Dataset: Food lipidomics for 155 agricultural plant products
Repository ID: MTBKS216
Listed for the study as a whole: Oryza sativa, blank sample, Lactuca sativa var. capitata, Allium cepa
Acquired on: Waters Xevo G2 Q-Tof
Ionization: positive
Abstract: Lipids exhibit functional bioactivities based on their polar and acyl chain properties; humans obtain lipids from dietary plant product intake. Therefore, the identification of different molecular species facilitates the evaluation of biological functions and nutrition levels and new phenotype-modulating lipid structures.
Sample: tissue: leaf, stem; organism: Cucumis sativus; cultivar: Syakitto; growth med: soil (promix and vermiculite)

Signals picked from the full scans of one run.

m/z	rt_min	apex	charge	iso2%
436.344	12.07	9.3e2	-	-
714.503	12.07	8.1e2	-	-
712.487	12.07	5.9e2	-	-
149.022	12.07	9.6e2	-	-
217.105	12.07	7.0e2	-	-
151.121	12.07	5.6e2	-	-
428.375	12.07	5.2e2	-	-
392.282	12.08	7.1e2	-	-
871.594	12.08	6.6e2	-	-
878.856	12.08	5.2e2	-	-
199.171	12.08	3.8e2	-	-
872.567	12.09	4.7e2	-	-
1388.297	12.09	4.7e2	-	-
158.148	12.09	3.8e2	-	-
207.158	12.09	3.6e2	-	-
712.494	12.10	7.2e2	-	-
147.933	12.10	1.4e3	-	-
710.469	12.10	6.3e2	-	-
279.163	12.10	4.7e2	-	-
872.580	12.11	5.4e2	-	-
409.372	12.11	5.2e2	-	-
171.152	12.11	4.2e2	-	-
671.473	12.11	3.8e2	-	-
1456.357	12.11	3.5e2	-	-
536.437	12.12	5.9e2	-	-
137.107	12.12	3.7e2	-	-
392.287	12.13	5.5e2	-	-
689.484	12.14	5.6e2	-	-
693.459	12.15	6.7e2	-	-
188.957	12.15	1.1e3	-	-
142.120	12.15	5.2e2	-	-
156.139	12.15	4.5e2	-	-
171.144	12.16	5.4e2	-	-
427.371	12.16	5.0e2	-	-
450.364	12.16	3.9e2	-	-
409.385	12.16	8.2e2	-	-
151.121	12.16	6.0e2	-	-
158.152	12.16	4.3e2	-	-
690.505	12.16	9.3e2	-	-
279.156	12.16	4.3e2	-	-
872.572	12.17	8.7e2	-	-
894.554	12.17	7.0e2	-	-
167.033	12.18	4.1e2	-	-
149.023	12.18	8.9e2	-	-
778.528	12.18	4.6e2	-	-
714.516	12.18	4.1e2	-	-
158.158	12.18	3.5e2	-	-
712.482	12.19	8.6e2	-	-
409.380	12.19	5.5e2	-	-
207.154	12.19	4.2e2	-	-
409.373	12.19	6.1e2	-	-
873.575	12.19	3.6e2	-	-
301.221	12.19	3.5e2	-	-
688.487	12.20	1.1e3	-	-
893.548	12.20	6.3e2	-	-
693.450	12.20	6.2e2	-	-
151.124	12.20	7.5e2	-	-
279.162	12.20	5.6e2	-	-
695.466	12.20	5.4e2	-	-
671.468	12.20	3.7e2	-	-
427.373	12.21	5.7e2	-	-
171.150	12.21	9.8e2	-	-
183.147	12.22	9.2e2	-	-
689.489	12.22	4.0e2	-	-
536.439	12.22	8.4e2	-	-
139.122	12.22	5.9e2	-	-
301.216	12.22	4.8e2	-	-
207.159	12.23	4.4e2	-	-
409.386	12.23	7.5e2	-	-
893.534	12.23	8.6e2	-	-
114.091	12.23	7.5e2	-	-
392.280	12.24	6.5e2	-	-
155.116	12.24	6.4e2	-	-
251.181	12.24	4.4e2	-	-
167.030	12.24	4.3e2	-	-
156.136	12.24	3.4e2	-	-
149.022	12.25	8.7e2	-	-
177.056	12.25	5.2e2	-	-
207.156	12.25	5.8e2	-	-
871.566	12.26	8.6e2	-	-
139.125	12.26	6.5e2	-	-
694.442	12.26	4.6e2	-	-
695.455	12.26	4.2e2	-	-
714.493	12.26	6.4e2	-	-
710.482	12.26	6.3e2	-	-
199.167	12.26	4.7e2	-	-
1457.364	12.26	3.8e2	-	-
167.035	12.27	5.6e2	-	-
961.947	12.27	5.4e2	-	-
171.143	12.27	7.0e2	-	-
139.115	12.27	3.5e2	-	-
183.153	12.28	5.4e2	-	-
712.486	12.28	8.1e2	-	-
125.106	12.28	6.3e2	-	-
693.450	12.29	5.1e2	-	-
893.556	12.29	4.5e2	-	-
219.174	12.29	3.5e2	-	-
114.089	12.29	6.1e2	-	-
139.124	12.29	5.1e2	-	-
301.223	12.30	5.4e2	-	-
872.572	12.30	4.9e2	-	-
691.506	12.30	4.8e2	-	-
712.517	12.30	3.7e2	-	-
427.367	12.30	3.6e2	-	-
155.117	12.31	5.6e2	-	-
139.120	12.31	5.2e2	-	-
961.961	12.31	4.6e2	-	-
711.477	12.31	3.9e2	-	-
716.518	12.31	3.5e2	-	-
207.161	12.31	3.8e2	-	-
1011.971	12.31	3.8e2	-	-
971.939	12.32	1.2e3	-	-
156.136	12.32	3.5e2	-	-
129.102	12.32	6.0e2	-	-
688.491	12.33	1.1e3	-	-
450.352	12.33	6.3e2	-	-
199.171	12.33	5.4e2	-	-
536.435	12.33	1.0e3	-	-
1012.959	12.33	5.6e2	1	-
392.288	12.34	5.5e2	-	-
139.123	12.34	8.4e2	-	-
894.553	12.34	3.6e2	-	-
710.466	12.35	5.1e2	-	-
169.131	12.35	1.5e3	-	-
190.955	12.35	9.5e2	-	-
142.123	12.35	4.9e2	-	-
279.157	12.36	5.6e2	-	-
690.507	12.36	7.2e2	-	-
188.958	12.37	1.1e3	-	-
688.465	12.37	3.9e2	-	-
392.290	12.37	5.8e2	-	-
893.547	12.37	5.2e2	-	-
427.373	12.37	4.8e2	-	-
167.034	12.37	5.2e2	-	-
171.152	12.37	5.1e2	-	-
1012.972	12.37	4.8e2	-	-
251.189	12.37	4.3e2	-	-
158.154	12.37	4.1e2	-	-
982.947	12.37	3.5e2	-	-
112.111	12.38	3.6e2	-	-
111.092	12.39	7.5e2	-	-
156.138	12.39	3.8e2	-	-
871.580	12.39	7.0e2	1	-
149.932	12.40	1.1e3	-	-
190.958	12.40	1.1e3	-	-
450.355	12.40	4.9e2	-	-
671.465	12.40	4.5e2	-	-
391.285	12.41	1.3e3	-	-
139.119	12.41	6.4e2	-	-
536.443	12.41	4.8e2	-	-
155.120	12.41	4.2e2	-	-
169.133	12.41	1.7e3	-	-
279.153	12.41	5.7e2	-	-
1061.817	12.41	3.5e2	-	-
427.369	12.42	6.6e2	1	-
693.444	12.42	4.5e2	-	-
893.525	12.42	4.0e2	-	-
188.959	12.43	9.7e2	-	-
170.132	12.43	1.0e3	-	-
710.469	12.43	5.6e2	1	-
427.357	12.43	5.4e2	-	-
695.451	12.43	3.7e2	1	-
714.503	12.44	3.9e2	-	-
450.354	12.44	3.8e2	-	-
128.103	12.44	6.7e2	-	-
155.116	12.44	6.2e2	-	-
893.542	12.44	5.4e2	-	-
689.493	12.45	6.7e2	-	-
894.566	12.45	3.5e2	-	-
151.122	12.45	9.0e2	-	-
129.105	12.45	4.9e2	-	-
392.285	12.45	4.6e2	-	-
713.489	12.46	5.9e2	-	-
114.088	12.46	5.6e2	-	-
199.165	12.47	5.5e2	-	-
111.089	12.47	4.8e2	-	-
142.119	12.47	6.3e2	-	-
970.966	12.47	3.6e2	-	-
190.956	12.48	7.4e2	-	-
712.491	12.48	5.6e2	-	-
894.532	12.48	3.5e2	-	-
392.288	12.49	6.4e2	-	-
710.463	12.49	4.1e2	-	-
129.101	12.51	6.5e2	-	-
156.141	12.51	6.0e2	-	-
151.118	12.51	5.0e2	-	-
199.172	12.51	3.7e2	-	-
871.567	12.51	1.0e3	-	-
129.099	12.51	5.0e2	-	-
251.176	12.51	3.7e2	-	-
111.089	12.53	6.4e2	-	-
142.124	12.53	4.0e2	-	-
111.092	12.53	8.3e2	-	-
118.085	12.53	5.2e2	-	-
693.450	12.54	6.7e2	-	-
149.023	12.54	5.9e2	-	-
167.034	12.54	4.8e2	-	-
893.556	12.54	3.7e2	-	-
871.556	12.54	4.1e2	1	-
690.507	12.55	8.6e2	-	-
